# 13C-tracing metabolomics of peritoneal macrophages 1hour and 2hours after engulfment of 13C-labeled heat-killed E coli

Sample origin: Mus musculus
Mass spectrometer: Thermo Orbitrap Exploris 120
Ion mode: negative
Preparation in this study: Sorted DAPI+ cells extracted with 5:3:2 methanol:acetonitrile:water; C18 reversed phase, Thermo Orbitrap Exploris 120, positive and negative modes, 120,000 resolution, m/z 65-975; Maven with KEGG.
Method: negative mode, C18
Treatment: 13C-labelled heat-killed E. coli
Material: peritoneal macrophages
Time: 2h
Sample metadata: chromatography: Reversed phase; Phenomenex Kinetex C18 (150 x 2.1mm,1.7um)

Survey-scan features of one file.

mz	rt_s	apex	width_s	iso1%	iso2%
158.939	212	6.0e6	6	-	-
678.553	212	3.4e6	38	-	-
569.329	212	3.2e6	63	37	-
679.546	212	2.7e6	44	-	-
114.934	212	2.4e6	5	-	-
775.550	212	1.2e6	4	52	-
367.269	214	9.4e5	8	-	-
135.895	214	2.4e6	5	-	-
116.929	214	4.5e7	3	-	-
134.895	215	1.9e7	1	-	-
117.929	215	5.5e6	5	-	-
118.927	215	1.4e6	5	-	-
283.264	215	5.4e7	3	19	2
567.536	215	1.1e6	2	43	-
757.657	215	7.9e5	4	77	21
134.895	215	2.2e7	3	-	-
136.892	215	6.8e6	7	-	-
613.560	215	6.3e6	3	44	8
319.241	215	3.6e6	2	21	36
379.252	215	2.9e6	3	20	3
135.895	215	2.3e6	3	-	-
445.372	215	8.3e5	3	38	-
750.591	215	8.0e5	26	-	-
158.939	216	6.8e6	6	-	-
92.928	216	1.1e6	6	-	-
118.927	218	1.7e6	4	-	-
116.929	218	5.0e7	2	-	-
134.895	218	1.6e7	2	-	-
216.854	218	1.3e6	31	-	-
158.939	218	6.6e6	4	-	-
136.892	218	5.4e6	4	-	-
135.895	218	1.8e6	2	-	-
749.589	218	1.5e6	29	-	-
369.258	218	1.3e6	79	-	-
83.025	218	1.1e6	1	-	-
116.929	219	5.0e7	1	-	-
117.929	219	6.3e6	2	-	-
367.269	219	7.9e5	4	-	-
680.549	220	1.4e6	38	-	-
159.939	220	8.2e5	50	-	-
134.895	220	1.5e7	2	-	-
116.929	221	5.4e7	2	0	-
593.373	221	8.7e5	7	-	-
794.571	221	9.8e5	27	-	-
473.385	222	8.7e5	8	29	-
134.895	222	1.8e7	2	-	-
118.927	222	1.9e6	4	-	-
116.929	222	6.0e7	3	-	-
117.929	222	7.3e6	3	-	-
114.934	222	3.1e6	1	-	-
145.963	222	2.0e6	65	-	-
788.545	223	2.1e6	2	50	7
135.895	223	2.1e6	1	-	-
838.561	223	1.5e6	2	48	19
155.002	223	1.4e6	3	-	-
89.024	223	1.3e6	2	-	-
467.287	223	7.3e5	7	-	-
533.406	223	6.0e6	7	33	5
786.529	223	2.6e6	2	44	-
377.086	223	2.5e6	2	13	33
810.529	223	1.8e6	2	47	-
221.121	223	1.2e6	4	11	-
812.546	223	8.3e5	2	46	20
165.019	223	7.1e5	2	-	-
375.294	223	1.3e7	5	18	5
391.306	223	3.4e6	6	20	-
365.219	223	2.1e6	6	13	8
305.197	223	2.0e6	5	14	7
92.928	223	1.8e6	3	-	-
94.925	223	1.1e6	8	-	-
136.892	224	7.0e6	1	-	-
519.391	224	3.8e6	2	32	5
351.203	224	1.4e6	2	9	6
255.233	224	1.1e6	15	19	-
134.895	224	2.6e7	3	-	-
516.956	224	9.3e5	3	33	-
141.017	225	1.0e7	2	5	1
127.001	225	2.3e6	2	3	-
194.906	225	8.6e5	3	-	-
196.901	225	6.9e5	1	-	-
116.929	225	7.6e6	2	-	-
201.893	225	8.3e5	2	-	-
277.874	225	7.7e5	5	-	-
518.953	225	7.2e5	3	26	-
200.893	225	4.8e6	2	-	-
118.924	225	3.7e6	1	-	-
135.895	225	2.9e6	7	-	-
132.900	225	1.4e6	10	-	-
137.892	225	1.0e6	8	6	-
122.970	226	1.8e6	2	-	-
239.078	226	2.1e6	17	-	-
360.839	226	1.9e6	1	27	23
299.099	226	6.9e5	16	-	-
96.960	226	1.2e6	2	-	-
234.820	226	8.1e5	4	-	-
474.793	226	7.5e5	2	29	88
136.892	226	8.7e6	2	-	-
278.870	226	1.2e6	3	-	-
180.941	226	9.9e5	4	-	-
98.972	227	1.7e6	3	-	-
